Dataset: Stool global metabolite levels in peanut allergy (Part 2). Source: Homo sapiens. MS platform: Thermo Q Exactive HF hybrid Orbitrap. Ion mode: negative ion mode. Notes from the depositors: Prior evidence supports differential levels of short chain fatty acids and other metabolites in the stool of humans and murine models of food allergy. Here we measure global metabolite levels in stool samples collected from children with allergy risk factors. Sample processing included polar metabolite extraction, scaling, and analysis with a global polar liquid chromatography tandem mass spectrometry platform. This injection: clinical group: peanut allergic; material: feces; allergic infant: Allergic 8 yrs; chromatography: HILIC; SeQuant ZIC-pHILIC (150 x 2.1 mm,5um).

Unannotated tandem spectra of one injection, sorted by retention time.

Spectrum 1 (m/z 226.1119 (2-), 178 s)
226.113 100
133.376 1
129.092 1
96.959 30
95.951 1
79.956 3
59.013 1

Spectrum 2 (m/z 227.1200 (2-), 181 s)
227.120 100
96.959 18
95.951 1
79.956 2

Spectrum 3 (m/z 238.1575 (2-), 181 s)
238.158 100
229.153 1
223.171 1
220.931 1
184.174 1
167.072 1
151.639 1
123.080 1
121.785 1
115.039 1
107.879 1
107.762 1
96.959 13
96.232 1
96.225 1
87.217 1
83.273 1
83.236 1
83.049 3
79.956 1
79.617 1
79.472 1
77.942 1
74.208 1
71.429 1
71.013 1
70.695 1
69.034 5
63.567 1
59.013 4
58.767 1
54.128 1
54.125 1

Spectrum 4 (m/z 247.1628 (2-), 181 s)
435.312 1
301.149 1
265.183 1
257.175 1
255.159 1
247.162 100
239.165 1
238.158 4
211.133 1
197.118 1
155.070 1
145.049 1
129.091 1
121.790 1
115.039 1
107.881 1
97.065 1
96.959 11
95.952 3
83.366 1
83.318 1
83.049 1
79.956 2
77.947 1
71.049 1
71.012 2
59.013 5
58.937 1

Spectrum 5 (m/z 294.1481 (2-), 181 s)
300.375 5
294.149 100
289.156 34
288.144 2
287.141 45
257.166 31
256.154 3
255.151 71
253.134 7
245.165 7
243.150 5
242.141 2
241.134 6
240.127 2
237.107 4
231.607 7
222.159 1
221.150 2
215.118 5
183.683 1
166.087 5
164.071 2
155.468 2
124.076 55
123.067 2
122.096 5
120.081 18
109.052 4
97.015 4
96.959 10
95.037 2
94.065 5
79.956 2
76.956 1
59.013 5

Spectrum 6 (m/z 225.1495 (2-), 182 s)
239.165 11
225.148 100
220.456 2
163.696 2
155.070 6
133.916 2
133.905 2
101.022 2
99.080 1
96.959 38
91.994 2
91.903 2
91.896 2
87.675 2
83.746 2
83.739 2
83.552 2
83.475 2
79.956 7
76.686 3
74.983 1
72.831 1
71.013 3
63.096 1
59.013 6
58.942 1
58.935 2

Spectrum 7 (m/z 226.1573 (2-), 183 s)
226.157 100
129.092 3
99.080 1
96.959 56
95.951 2
79.956 7
59.013 1

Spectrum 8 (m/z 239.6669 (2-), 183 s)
300.329 2
239.667 100
231.284 1
220.953 1
138.564 1
133.663 1
99.080 1
96.959 10
95.951 2
87.258 1
83.422 1
83.363 1
83.342 1
79.956 1
79.650 1
76.225 1
64.415 1
59.013 2
56.074 1
54.127 1

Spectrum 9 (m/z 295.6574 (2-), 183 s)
547.324 1
503.336 1
377.244 1
295.658 100
292.176 10
291.172 10
288.144 6
287.141 6
286.653 2
260.186 4
259.182 5
256.154 16
255.151 16
248.185 1
247.181 1
241.132 1
240.126 1
233.116 1
165.103 1
135.100 2
134.097 4
125.079 1
124.076 5
122.060 2
120.081 2
96.959 1
94.065 1
59.013 2

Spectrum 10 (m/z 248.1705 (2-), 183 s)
437.329 1
285.209 1
257.176 1
248.171 100
241.182 1
239.166 3
164.071 3
155.490 1
147.044 1
133.310 1
130.086 1
115.039 1
96.959 4
79.956 2
59.013 2

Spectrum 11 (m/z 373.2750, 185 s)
373.275 100
96.959 1

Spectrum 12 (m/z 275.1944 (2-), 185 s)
275.195 100
266.189 2
253.638 3
253.136 13
244.632 2
244.131 24
239.166 2
238.131 6
96.959 69
95.951 6
79.956 8
60.992 2
59.013 2

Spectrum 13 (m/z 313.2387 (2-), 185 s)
313.239 100
300.378 1
295.228 6
251.238 4
201.114 2
183.139 1
171.102 2
96.959 7

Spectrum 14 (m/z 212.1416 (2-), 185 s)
279.198 1
252.206 1
251.202 3
239.166 1
212.142 100
169.123 2
155.071 2
147.091 1
129.091 3
99.080 1
59.013 1

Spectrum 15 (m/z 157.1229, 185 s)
157.123 100

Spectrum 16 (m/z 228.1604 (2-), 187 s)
228.160 90
184.170 7
130.087 100
116.070 4
98.955 8
96.959 10
79.956 2

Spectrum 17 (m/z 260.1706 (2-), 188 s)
283.193 1
260.171 100
251.166 6
238.156 3
238.112 2
231.151 1
224.141 1
216.104 1
210.098 1
155.908 1
148.043 2
96.959 5
83.049 1
79.956 1
71.013 1
59.013 3
54.126 1

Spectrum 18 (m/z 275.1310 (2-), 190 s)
489.268 1
423.222 4
393.177 1
289.111 1
275.131 100
253.136 3
244.131 3
238.131 1
96.959 19
95.951 1
79.956 1

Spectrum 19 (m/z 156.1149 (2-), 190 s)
239.202 10
226.189 3
225.186 49
220.962 2
211.170 19
197.154 11
183.139 11
169.123 13
160.301 1
156.115 100
141.090 8
138.552 2
127.075 6
113.059 3
107.872 2
96.219 2
83.395 1
83.366 2
83.353 2
83.332 2
79.675 2
79.553 2
76.217 2
71.013 15
65.782 1
64.410 1
63.177 2
61.264 1
59.984 2
58.931 2
52.699 1

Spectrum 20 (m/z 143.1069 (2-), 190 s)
143.107 100
96.222 1
83.383 1

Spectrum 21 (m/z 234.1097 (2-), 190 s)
409.298 1
371.260 3
327.128 1
257.177 1
234.110 100
164.071 1
96.959 20
95.951 2
79.956 5
59.013 1

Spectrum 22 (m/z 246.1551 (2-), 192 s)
255.161 1
253.145 1
246.155 100
239.166 1
237.149 6
224.141 4
217.133 1
210.650 1
198.113 7
196.110 1
191.144 1
184.433 1
167.071 1
165.979 10
159.064 1
154.122 2
148.043 13
134.006 2
115.039 1
99.080 1
96.959 6
96.221 1
96.047 1
87.326 1
85.028 1
83.402 1
83.049 1
79.956 2
79.736 1
71.013 1
70.695 1
70.142 1
69.033 1
59.013 4
57.033 1
54.125 1

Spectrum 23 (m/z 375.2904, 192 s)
375.291 100
96.959 2
79.957 1

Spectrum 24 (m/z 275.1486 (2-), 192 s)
289.111 4
253.137 5
244.131 9
238.130 2
96.959 100
95.951 6
79.956 11

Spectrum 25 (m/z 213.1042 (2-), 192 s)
414.207 3
383.222 5
382.219 27
368.197 4
367.195 34
320.130 3
301.148 16
300.372 2
300.140 6
299.132 4
288.139 7
287.133 25
286.125 7
274.119 1
273.117 28
233.086 7
219.069 9
213.105 100
96.959 64
95.951 51
79.956 29

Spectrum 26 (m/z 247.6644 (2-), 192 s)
247.665 100
239.166 1
238.659 1
211.636 1
167.974 4
165.978 2
164.071 4
147.045 1
130.087 6
96.959 2
71.012 2
59.013 2

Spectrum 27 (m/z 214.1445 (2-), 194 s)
214.145 86
170.154 6
130.087 100
116.071 10
96.959 6
79.957 2

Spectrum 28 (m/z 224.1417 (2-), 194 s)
224.142 100
221.259 3
174.547 2
167.070 9
156.115 3
152.999 2
148.440 2
133.844 2
118.027 2
114.648 2
107.875 3
102.107 2
100.987 3
96.959 19
91.596 3
87.089 2
83.838 3
83.452 3
83.383 2
79.956 10
79.864 2
76.348 3
69.033 9
64.504 2
64.413 3
59.012 4
54.124 2

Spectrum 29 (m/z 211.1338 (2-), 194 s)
220.695 2
211.133 100
198.461 2
183.984 2
167.106 1
167.070 2
155.728 2
155.070 2
133.511 2
118.510 1
99.887 1
99.382 1
96.959 5
88.115 2
88.051 2
86.351 2
86.060 37
86.031 3
85.029 10
83.986 1
83.961 2
70.688 1
69.033 2
59.013 5
57.552 1

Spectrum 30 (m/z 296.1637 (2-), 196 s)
299.176 2
296.164 100
291.172 17
289.156 8
287.140 4
259.182 13
257.166 18
255.187 5
254.179 3
247.182 4
245.166 6
239.156 2
233.621 7
227.622 3
213.104 1
166.087 5
134.097 10
132.081 2
124.076 67
123.068 2
122.097 3
120.081 12
109.052 3
97.016 3
96.081 2
95.037 2
94.065 3
94.029 2
59.013 4

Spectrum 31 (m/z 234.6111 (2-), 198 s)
372.263 4
329.144 1
234.612 100
98.955 1
96.959 26
95.951 2
79.956 6

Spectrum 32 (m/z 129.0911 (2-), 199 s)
129.091 100

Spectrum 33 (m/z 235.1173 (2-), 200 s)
329.144 2
235.117 100
165.074 1
98.955 1
96.959 15
95.951 1
79.956 2

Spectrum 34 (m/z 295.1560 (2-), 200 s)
297.161 2
295.156 100
291.172 10
289.156 16
287.141 11
273.161 2
259.182 5
257.166 24
256.158 3
255.183 1
255.151 19
253.171 17
245.166 7
243.150 3
241.135 4
232.614 17
223.124 2
213.103 2
166.087 3
164.072 2
138.055 2
136.076 2
134.097 5
124.076 70
123.068 14
122.097 2
122.060 5
120.081 22
109.053 4
108.045 2
97.016 5
96.081 3
95.037 2
94.065 3
94.029 2
59.013 4

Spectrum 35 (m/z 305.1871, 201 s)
305.188 100
261.198 10
233.166 11
180.103 1
165.103 4
136.112 8
134.097 3
132.081 1
124.076 21
120.081 1
108.081 2
96.081 1
93.034 1
59.013 19

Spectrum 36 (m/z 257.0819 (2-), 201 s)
257.082 100
242.107 1
242.059 1
239.071 2
227.107 1
213.090 2
163.039 1
151.039 2
148.016 1
147.044 1
136.016 2
135.008 2
124.076 4
109.029 10
108.021 8
93.034 2
91.018 3
83.049 1
80.026 4
67.018 1
65.039 1

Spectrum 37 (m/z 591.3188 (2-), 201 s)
591.320 100
547.330 8
503.342 2
466.237 1
423.253 1
422.246 7
380.271 1
378.256 15
364.240 1
350.224 1
297.161 1
291.172 21
289.156 11
287.141 2
259.182 8
257.166 12
255.187 2
255.151 3
253.171 6
247.182 5
245.166 14
243.151 9
223.124 1
164.071 5
152.071 1
134.097 5
124.076 17
122.096 1
120.081 22
109.052 3
105.058 1
96.081 2
95.037 1
94.065 2
94.028 1
59.013 2

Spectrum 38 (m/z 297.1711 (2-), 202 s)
297.172 100
291.172 11
259.182 12
247.182 1
234.630 2
219.150 1
165.102 1
134.097 9
125.079 1
124.076 6
122.096 1
120.081 1
96.081 1
94.065 1
59.013 2

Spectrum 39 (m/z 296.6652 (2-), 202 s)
469.254 8
468.247 9
467.245 2
425.264 12
424.260 5
381.276 3
343.163 13
342.159 9
296.666 100
292.175 10
291.172 31
290.159 5
289.155 5
260.185 7
259.182 31
258.170 10
257.166 12
255.187 3
247.182 4
246.170 3
245.166 4
234.630 4
234.123 4
228.123 3
166.087 4
135.100 2
134.097 25
125.079 14
124.076 65
122.097 4
121.084 3
120.081 10
109.053 3
97.016 3
94.065 4
59.013 6

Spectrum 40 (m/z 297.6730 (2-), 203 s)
297.673 100
292.175 6
291.172 6
260.185 6
259.182 7
248.185 1
247.182 1
235.131 1
219.150 1
135.100 2
134.097 7
125.080 1
124.076 4
120.082 1
94.066 1
59.013 2
